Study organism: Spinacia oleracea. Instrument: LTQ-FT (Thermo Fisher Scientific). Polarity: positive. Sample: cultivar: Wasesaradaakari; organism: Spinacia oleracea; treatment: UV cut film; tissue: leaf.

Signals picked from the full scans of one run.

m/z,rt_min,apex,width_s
350.117,12.29,1.7e4,17
552.833,12.29,1.6e4,17
1382.033,12.29,1.6e4,13
1105.641,12.29,1.3e4,38
460.697,12.29,9.9e3,21
424.102,12.29,9.7e3,18
368.558,12.29,8.5e3,11
535.189,12.31,2.8e4,10
364.066,12.31,2.3e4,9
344.486,12.31,8.3e3,8
364.597,12.34,8.9e3,7
491.235,12.40,1.5e4,9
1119.728,12.40,9.0e3,72
404.924,12.40,8.3e3,24
350.117,12.43,1.6e4,19
308.001,12.43,8.1e3,30
636.086,12.46,2.0e4,10
286.103,12.53,1.8e4,13
552.852,12.53,1.4e4,15
502.594,12.53,1.1e4,13
405.175,12.53,9.1e3,24
489.147,12.56,1.1e4,6
394.897,12.56,1.1e4,20
552.848,12.59,2.6e4,11
789.775,12.59,2.4e4,9
394.893,12.59,1.8e4,11
460.708,12.59,1.6e4,17
425.268,12.59,1.5e4,11
425.274,12.59,9.7e3,18
398.202,12.62,1.9e4,7
529.226,12.62,1.8e4,9
132.102,12.62,1.8e4,9
1232.793,12.62,1.6e4,12
368.566,12.62,1.4e4,11
410.202,12.62,1.3e4,7
347.058,12.62,1.3e4,11
552.866,12.62,9.3e3,9
327.692,12.62,8.7e3,20
691.080,12.62,8.6e3,9
460.721,12.62,8.5e3,9
753.066,12.62,8.4e3,18
345.533,12.62,8.0e3,11
321.166,12.65,2.7e4,11
425.263,12.65,1.7e4,29
380.301,12.65,1.6e4,14
460.702,12.65,1.5e4,35
368.561,12.65,1.1e4,18
338.254,12.65,9.7e3,12
132.102,12.65,9.5e3,12
691.038,12.68,2.7e4,11
614.258,12.68,2.7e4,9
434.214,12.68,1.9e4,9
376.162,12.68,1.9e4,9
502.578,12.68,1.8e4,12
394.886,12.68,1.7e4,24
614.243,12.68,1.3e4,12
691.018,12.68,1.2e4,7
345.525,12.68,9.9e3,16
394.878,12.68,9.5e3,11
502.566,12.68,8.9e3,5
552.832,12.71,1.9e4,11
182.081,12.71,1.6e4,5
1382.027,12.71,1.5e4,5
460.695,12.71,1.3e4,11
425.257,12.71,1.3e4,11
223.107,12.76,1.1e4,14
552.230,12.76,8.3e3,10
223.108,12.82,2.8e4,10
698.251,12.82,1.4e4,7
1105.682,12.82,1.1e4,10
350.117,12.85,2.0e4,33
368.572,12.85,1.2e4,26
1119.727,12.85,9.1e3,16
309.998,12.85,8.2e3,34
460.699,12.91,1.3e4,12
691.075,12.94,1.7e4,12
1233.796,12.94,1.3e4,13
495.160,12.94,1.2e4,8
502.600,12.94,9.1e3,22
269.100,12.94,9.1e3,15
338.254,12.94,8.4e3,12
425.269,12.96,2.7e4,10
502.591,12.96,2.7e4,10
460.708,12.96,2.5e4,12
368.568,12.96,1.8e4,12
132.102,12.96,1.5e4,6
789.796,12.96,1.1e4,15
325.210,12.96,1.1e4,17
345.537,12.96,1.1e4,20
1097.697,12.96,1.0e4,12
1382.057,12.99,2.6e4,10
502.584,12.99,2.5e4,12
394.897,12.99,2.1e4,12
460.712,12.99,2.0e4,10
134.052,12.99,1.9e4,8
132.102,12.99,1.6e4,12
380.301,12.99,1.4e4,13
345.532,12.99,1.3e4,10
502.577,12.99,1.3e4,5
425.278,12.99,1.1e4,14
394.903,12.99,1.0e4,40
327.692,12.99,9.4e3,12
552.855,13.02,2.5e4,12
362.086,13.02,2.1e4,8
1232.792,13.02,1.8e4,12
425.274,13.02,1.7e4,20
539.599,13.02,8.0e3,14
610.212,13.07,9.7e3,72
1140.658,13.14,1.1e4,54
541.282,13.14,1.1e4,36
612.209,13.20,1.1e4,44
691.045,13.23,1.3e4,6
460.701,13.23,8.2e3,15
394.878,13.29,1.1e4,9
425.253,13.32,1.0e4,7
410.160,13.35,1.9e4,11
236.184,13.35,1.2e4,13
464.082,13.35,1.2e4,13
691.031,13.39,1.6e4,26
614.252,13.39,1.5e4,28
789.746,13.39,1.2e4,48
502.572,13.39,1.1e4,11
460.693,13.39,9.4e3,28
1105.627,13.39,8.7e3,21
552.828,13.42,1.3e4,26
1382.020,13.42,8.6e3,11
425.256,13.42,8.2e3,34
249.206,13.45,8.9e3,17
416.119,13.48,2.3e4,11
350.117,13.48,2.2e4,59
469.354,13.51,1.2e4,98
344.134,13.51,9.5e3,8
394.880,13.51,8.6e3,15
261.145,13.55,1.1e4,10
425.252,13.55,8.4e3,19
614.243,13.61,1.4e4,27
552.820,13.61,1.1e4,23
363.591,13.64,9.9e3,7
502.580,13.64,8.5e3,27
460.687,13.64,8.4e3,23
650.445,13.67,9.6e3,7
691.011,13.70,1.6e4,25
614.234,13.70,1.4e4,25
552.813,13.70,1.2e4,25
789.730,13.70,1.2e4,15
921.347,13.70,9.9e3,13
464.224,13.70,8.3e3,7
394.171,13.73,8.3e3,13
538.128,13.76,2.9e4,10
548.977,13.76,1.7e4,14
627.402,13.76,1.7e4,20
614.270,13.76,1.5e4,13
691.051,13.76,1.4e4,19
627.544,13.76,9.7e3,12
1382.056,13.76,9.5e3,15
551.854,13.76,8.4e3,59
548.851,13.76,8.2e3,10
811.920,13.80,2.6e4,154
240.146,13.80,1.2e4,14
240.145,13.80,9.2e3,10
548.727,13.83,2.1e4,12
385.171,13.83,1.4e4,10
789.771,13.83,1.2e4,21
552.844,13.83,1.2e4,13
548.852,13.89,2.2e4,10
731.132,13.89,1.6e4,16
614.259,13.89,1.5e4,25
447.792,13.89,1.2e4,16
877.557,13.89,1.0e4,20
627.688,13.89,9.5e3,18
731.800,13.93,2.7e4,18
549.102,13.93,1.5e4,18
627.545,13.93,1.2e4,8
626.828,13.93,1.0e4,18
430.192,13.96,2.0e4,8
448.193,13.96,1.2e4,27
451.122,13.96,8.5e3,8
691.011,13.99,1.4e4,12
614.235,13.99,1.3e4,12
789.725,13.99,1.1e4,10
285.083,14.02,2.1e4,9
478.138,14.02,1.4e4,8
394.882,14.02,9.0e3,31
489.231,14.02,8.6e3,8
425.257,14.09,8.2e3,31
550.177,14.12,1.9e4,7
168.101,14.12,1.3e4,7
168.102,14.15,1.3e4,11
1268.791,14.15,1.3e4,9
394.890,14.18,9.6e3,28
921.391,14.18,8.7e3,15
648.175,14.21,1.8e4,6
691.050,14.21,1.6e4,19
614.268,14.21,1.6e4,21
552.843,14.21,1.3e4,19
789.768,14.21,1.2e4,15
1382.055,14.21,9.3e3,21
425.266,14.21,9.0e3,17
271.075,14.27,1.9e4,9
394.886,14.27,9.2e3,15
460.700,14.27,8.2e3,11
614.245,14.40,1.2e4,15
552.823,14.40,1.1e4,15
691.021,14.43,1.3e4,15
789.736,14.43,9.2e3,13
394.874,14.43,8.9e3,17
460.686,14.43,8.5e3,13
425.248,14.43,7.9e3,14
478.138,14.47,1.0e4,10
253.128,14.47,8.6e3,12
350.117,14.50,2.1e4,33
691.038,14.50,1.4e4,40
236.184,14.50,1.3e4,15
460.693,14.50,8.8e3,10
425.259,14.50,8.7e3,10
551.152,14.53,1.3e4,10
551.227,14.53,1.1e4,10
540.948,14.56,2.6e4,129
374.109,14.56,2.5e4,8
552.852,14.69,9.3e3,11
541.282,14.72,9.9e3,30
394.201,14.76,9.9e3,9
664.173,14.76,8.2e3,9
691.056,14.79,1.7e4,42
614.273,14.79,1.7e4,21
789.773,14.79,1.5e4,32
1382.062,14.79,1.1e4,21
502.590,14.79,1.1e4,28
460.708,14.79,1.0e4,13
309.998,14.79,1.0e4,42
921.398,14.79,9.2e3,21
198.112,14.82,2.2e4,6
385.171,14.82,2.1e4,7
550.250,14.82,1.3e4,7
423.127,14.82,1.1e4,7
253.128,14.82,1.0e4,9
709.735,14.82,9.7e3,13
198.112,14.85,2.6e4,11
912.514,14.85,1.1e4,9
422.160,14.85,9.8e3,7
308.001,14.85,8.4e3,30
1298.804,14.85,8.0e3,7
912.373,14.88,1.0e4,11
250.094,14.91,1.4e4,7
425.270,14.91,9.1e3,28
309.998,14.91,8.6e3,33
589.238,14.94,1.7e4,8
551.353,14.94,1.3e4,84
418.171,14.97,2.0e4,8
566.155,15.00,7.9e3,8
664.203,15.04,1.2e4,8
469.354,15.10,9.0e3,49
614.262,15.13,2.0e4,15
691.043,15.13,2.0e4,26
789.759,15.13,1.7e4,49
552.839,15.13,1.6e4,7
166.086,15.13,1.5e4,7
502.581,15.13,1.3e4,24
394.884,15.13,1.2e4,18
394.889,15.16,1.2e4,20
460.701,15.16,1.1e4,30
425.264,15.16,1.1e4,19
422.160,15.19,2.2e4,13
460.694,15.19,1.2e4,16
469.354,15.19,1.0e4,71
691.005,15.19,9.5e3,18
614.231,15.19,8.5e3,11
502.558,15.19,8.4e3,5
1266.776,15.22,1.5e4,9
921.357,15.22,1.4e4,13
1105.616,15.22,1.4e4,15
425.259,15.22,1.1e4,32
414.285,15.22,8.4e3,9
359.155,15.25,1.9e4,7
394.878,15.25,1.8e4,7
460.687,15.25,1.7e4,15
425.253,15.25,1.6e4,16
323.637,15.28,1.7e4,5
373.171,15.31,1.2e4,6
425.248,15.31,1.1e4,17
551.854,15.31,9.8e3,15
394.870,15.31,9.5e3,13
460.680,15.31,8.0e3,20
789.732,15.34,1.7e4,18
552.819,15.34,1.6e4,15
691.020,15.34,1.6e4,7
236.184,15.34,1.4e4,13
502.565,15.34,1.0e4,18
433.128,15.38,1.2e4,43
308.001,15.38,9.3e3,17
541.281,15.38,8.2e3,11
651.453,15.44,2.9e4,10
614.266,15.44,1.4e4,8
422.160,15.44,1.2e4,10
552.839,15.44,1.1e4,8
502.577,15.44,1.0e4,13
309.998,15.44,9.6e3,63
460.702,15.44,8.6e3,8
425.262,15.44,8.6e3,13
651.052,15.47,2.5e4,8
651.853,15.47,1.7e4,8
541.281,15.50,1.0e4,31
614.289,15.53,1.3e4,11
551.353,15.53,9.5e3,36
1105.677,15.60,9.6e3,15
394.892,15.60,9.6e3,42
789.785,15.63,1.4e4,17
637.246,15.66,2.5e4,8
637.046,15.66,2.3e4,8
637.446,15.66,2.2e4,8
636.845,15.66,1.5e4,10
394.884,15.66,9.1e3,12
921.378,15.66,9.1e3,10
456.163,15.69,2.7e4,8
614.298,15.69,9.0e3,10
236.184,15.73,1.6e4,17
552.850,15.73,1.5e4,33
551.353,15.73,1.3e4,99
425.274,15.73,1.1e4,27
394.897,15.73,1.1e4,23
1382.076,15.73,1.1e4,31
502.593,15.73,1.1e4,23
921.398,15.76,1.1e4,31
425.266,15.76,9.1e3,8
552.823,15.79,1.3e4,8
614.276,15.82,1.7e4,38
516.231,15.82,1.3e4,14
313.138,15.82,9.5e3,14
691.040,15.86,1.2e4,10
249.206,15.86,8.0e3,12
729.210,15.89,2.2e4,10
711.199,15.89,1.5e4,10
541.282,15.89,1.1e4,27
425.268,15.89,9.2e3,39
746.236,15.92,1.8e4,8
612.229,15.92,1.5e4,8
460.713,15.92,9.3e3,25
614.287,15.95,1.6e4,8
691.074,15.95,1.4e4,11
552.862,15.95,1.2e4,8
394.903,15.95,9.7e3,15
460.718,15.95,8.3e3,25
502.601,15.95,8.3e3,9
272.795,16.02,2.5e4,6
408.690,16.02,1.6e4,6
249.206,16.02,8.1e3,11
691.049,16.08,1.7e4,13
614.264,16.08,1.6e4,23
552.840,16.08,1.4e4,13
789.766,16.08,1.3e4,13
502.587,16.08,9.8e3,27
1105.658,16.08,9.4e3,39
381.036,16.08,8.0e3,33
614.238,16.18,9.1e3,8
552.820,16.18,8.6e3,10
691.062,16.21,1.5e4,17
789.781,16.21,1.3e4,17
612.230,16.21,1.2e4,8
236.184,16.24,1.6e4,17
502.581,16.24,9.7e3,21
394.888,16.27,9.1e3,12
552.846,16.31,1.3e4,19
522.075,16.34,1.1e4,10
552.830,16.34,1.0e4,19
521.873,16.37,8.9e3,11
350.117,16.40,2.6e4,131
499.266,16.40,2.3e4,6
1139.656,16.40,1.7e4,352
281.160,16.40,1.5e4,8
309.998,16.40,1.1e4,36
499.467,16.43,1.6e4,10
623.831,16.43,1.2e4,10
499.667,16.43,1.2e4,10
499.066,16.47,2.0e4,10
541.685,16.50,1.5e4,10
541.286,16.50,1.1e4,13
425.259,16.50,8.4e3,40
541.485,16.53,1.7e4,10
691.033,16.53,1.6e4,21
394.878,16.53,1.0e4,19
614.251,16.56,1.6e4,10
552.825,16.56,1.4e4,8
425.253,16.56,1.0e4,21
502.570,16.56,8.8e3,11
236.184,16.59,1.9e4,23
614.281,16.59,1.6e4,30
518.677,16.59,1.6e4,8
552.854,16.59,1.4e4,26
518.877,16.63,1.8e4,9
518.476,16.63,8.1e3,11
691.044,16.66,1.6e4,13
536.198,16.66,1.1e4,8
502.582,16.66,1.0e4,35
394.887,16.66,9.6e3,44
921.376,16.66,9.5e3,19
460.697,16.66,9.1e3,6
541.282,16.69,1.3e4,43
614.273,16.75,1.4e4,13
229.155,16.75,1.0e4,13
502.590,16.75,9.1e3,13
